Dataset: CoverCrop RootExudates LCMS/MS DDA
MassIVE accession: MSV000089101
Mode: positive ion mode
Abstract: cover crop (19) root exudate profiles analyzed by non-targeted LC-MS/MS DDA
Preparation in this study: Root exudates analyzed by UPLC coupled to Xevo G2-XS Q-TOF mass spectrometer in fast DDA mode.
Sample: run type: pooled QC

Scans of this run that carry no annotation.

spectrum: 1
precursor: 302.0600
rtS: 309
masses: [133.109,148.969,163.050,175.063,200.065,202.123,203.125,220.131,220.146,220.952,221.126,221.139,245.129,256.118]
heights: [14,29,47,15,17,21,18,15,19,16,51,26,100,13]

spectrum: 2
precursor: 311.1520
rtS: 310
masses: [129.043,129.051,130.055,181.052,189.005,211.078,211.086,212.128,225.081,225.102,229.100,230.110,237.110,249.150]
heights: [39,25,34,53,100,26,26,30,35,27,85,72,77,30]

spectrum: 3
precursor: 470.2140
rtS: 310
masses: [114.092,149.026,160.073,207.064,209.062,211.075,215.052,221.136,296.147,324.762,354.191,366.155,371.091,371.229]
heights: [52,100,47,91,32,28,48,33,35,28,34,34,97,32]

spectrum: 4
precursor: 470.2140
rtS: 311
masses: [114.095,126.091,149.023,207.067,229.087,229.100,246.116,269.722,278.135,278.145,296.149,370.221,371.090,371.112]
heights: [35,34,100,53,35,32,27,25,28,31,35,51,47,28]

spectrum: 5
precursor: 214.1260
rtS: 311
masses: [168.079,170.095,171.106,184.113,185.120,186.122,199.135]
heights: [4,9,5,7,100,8,4]

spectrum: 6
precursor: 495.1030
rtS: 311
masses: [112.117,149.023,191.068,204.989,207.058,207.071,262.181,263.027,265.104,266.113,289.071,403.194,413.181,437.088]
heights: [23,50,32,35,31,75,29,100,95,26,32,27,28,22]

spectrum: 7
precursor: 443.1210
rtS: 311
masses: [132.984,149.023,167.032,167.998,204.983,206.027,207.069,235.044,265.103,321.062,321.075,353.000,411.041,429.047]
heights: [10,23,10,13,60,12,33,100,20,24,16,25,13,10]

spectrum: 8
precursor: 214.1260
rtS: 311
masses: [93.989,117.070,142.062,168.077,168.088,170.090,170.099,171.102,171.116,184.112,185.119,186.123,198.127,199.137]
heights: [4,4,4,5,7,4,13,5,4,12,100,17,7,7]

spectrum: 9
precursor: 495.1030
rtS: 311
masses: [89.061,123.086,149.025,149.033,204.984,207.065,213.011,261.131,263.024,265.104,292.089,321.081,368.254,382.331]
heights: [23,22,23,24,68,100,32,26,79,65,27,28,25,22]

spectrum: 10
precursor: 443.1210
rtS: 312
masses: [149.023,168.000,197.017,204.982,207.066,235.042,263.027,265.109,269.041,321.066,352.997,361.174,362.203,411.037]
heights: [45,15,10,60,31,100,13,21,14,45,35,9,9,9]

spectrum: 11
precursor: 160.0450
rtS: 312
masses: [89.039,90.046,101.039,102.047,116.048,117.057,118.061,128.051,129.057,130.063,145.052]
heights: [14,22,10,20,4,100,5,16,24,4,21]

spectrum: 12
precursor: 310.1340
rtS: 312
masses: [104.053,147.059,147.086,178.158,219.085,221.102,228.104,228.140,229.101,229.116,229.128,250.123,251.128,294.187]
heights: [9,6,7,8,10,8,100,14,14,17,6,6,6,7]

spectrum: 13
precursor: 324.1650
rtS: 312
masses: [149.026,162.040,196.112,216.101,224.107,226.161,242.117,243.108,243.120,243.131]
heights: [5,4,3,3,4,3,100,8,16,5]

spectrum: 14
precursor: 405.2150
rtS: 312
masses: [149.021,149.030,151.119,207.067,215.097,236.123,254.054,261.156,265.106,290.159,323.160,347.148,359.215,387.275]
heights: [90,36,22,100,26,21,23,18,49,19,17,18,21,28]

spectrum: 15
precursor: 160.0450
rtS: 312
masses: [89.039,90.048,101.039,102.048,117.058,118.060,128.050,129.057,144.045,145.052]
heights: [17,23,7,19,100,5,17,26,6,21]

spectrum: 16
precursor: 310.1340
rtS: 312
masses: [98.108,105.033,120.092,131.076,136.079,147.051,160.999,228.103,228.113,229.102,229.139,240.021,293.248,310.133]
heights: [6,7,7,9,8,10,8,100,31,30,10,8,7,6]

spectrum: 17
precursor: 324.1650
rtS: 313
masses: [91.056,149.027,161.065,162.063,162.144,167.038,178.066,216.100,224.118,237.153,242.119,243.121,263.167,306.137]
heights: [3,4,5,4,4,5,4,10,5,4,100,14,4,6]

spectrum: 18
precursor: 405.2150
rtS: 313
masses: [126.069,149.022,149.030,167.046,207.066,222.045,265.108,265.124,323.195,324.148,347.140,369.180,387.178,388.179]
heights: [23,98,52,25,100,26,97,25,30,38,29,27,50,37]

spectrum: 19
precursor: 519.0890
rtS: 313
masses: [149.015,149.025,207.065,265.109,265.123,266.112,283.734,341.104,439.254,501.198]
heights: [5,9,23,100,16,10,3,5,4,3]

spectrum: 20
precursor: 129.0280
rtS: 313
masses: [74.015,76.028,76.033,77.040,78.051,101.037,101.043,102.047,103.042,103.049,103.060,104.050,127.053]
heights: [4,4,8,20,9,7,14,100,6,24,8,6,4]

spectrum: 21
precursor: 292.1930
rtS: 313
masses: [109.064,134.106,136.113,164.142,167.008,192.070,206.153,210.993,211.001,211.104,230.154,231.202,232.208,250.213]
heights: [24,17,32,30,20,18,100,29,74,23,19,18,18,20]

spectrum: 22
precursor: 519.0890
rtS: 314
masses: [149.024,171.010,173.013,207.063,207.074,208.078,265.108,266.105,266.117,270.107,271.125,389.816,420.251,439.258]
heights: [20,16,8,32,18,9,100,8,7,7,8,8,9,11]

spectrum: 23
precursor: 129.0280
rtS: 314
masses: [74.015,76.031,77.039,78.047,101.038,102.048,103.041,103.053]
heights: [4,8,25,7,7,100,10,17]

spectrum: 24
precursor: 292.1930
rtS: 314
masses: [107.089,124.081,130.027,144.047,163.114,167.007,192.140,193.136,206.154,210.991,210.998,235.139,245.122,248.113]
heights: [33,59,33,36,41,69,35,62,100,39,67,33,56,37]

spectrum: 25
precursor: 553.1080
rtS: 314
masses: [171.006,185.041,207.067,270.116,289.138,305.101,306.102,307.153,311.119,312.112,312.126,473.174]
heights: [3,20,4,3,50,6,5,9,100,4,7,6]

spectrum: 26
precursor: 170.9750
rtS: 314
masses: [115.046,115.054,116.049,127.055,128.044,128.051,128.060,128.067,141.069,152.053,153.057,154.066,154.078,157.087]
heights: [6,4,4,100,7,39,20,14,9,8,13,62,14,9]

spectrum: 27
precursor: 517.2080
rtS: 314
masses: [122.094,171.005,270.110,271.114]
heights: [4,73,100,11]

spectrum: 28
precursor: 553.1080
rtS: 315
masses: [185.044,207.070,289.137,289.158,290.152,305.101,307.152,311.120,312.119,473.191]
heights: [19,3,41,5,3,3,10,100,9,3]

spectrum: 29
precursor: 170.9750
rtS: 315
masses: [116.050,116.055,125.036,127.055,128.051,141.078,142.063,152.051,153.059,154.066]
heights: [4,4,4,100,28,6,3,4,4,50]

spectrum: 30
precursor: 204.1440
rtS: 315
masses: [130.031,132.082,134.096,141.994,144.082,146.096,147.100,160.112,161.119,174.130,175.132]
heights: [8,5,9,4,6,100,11,16,5,12,3]
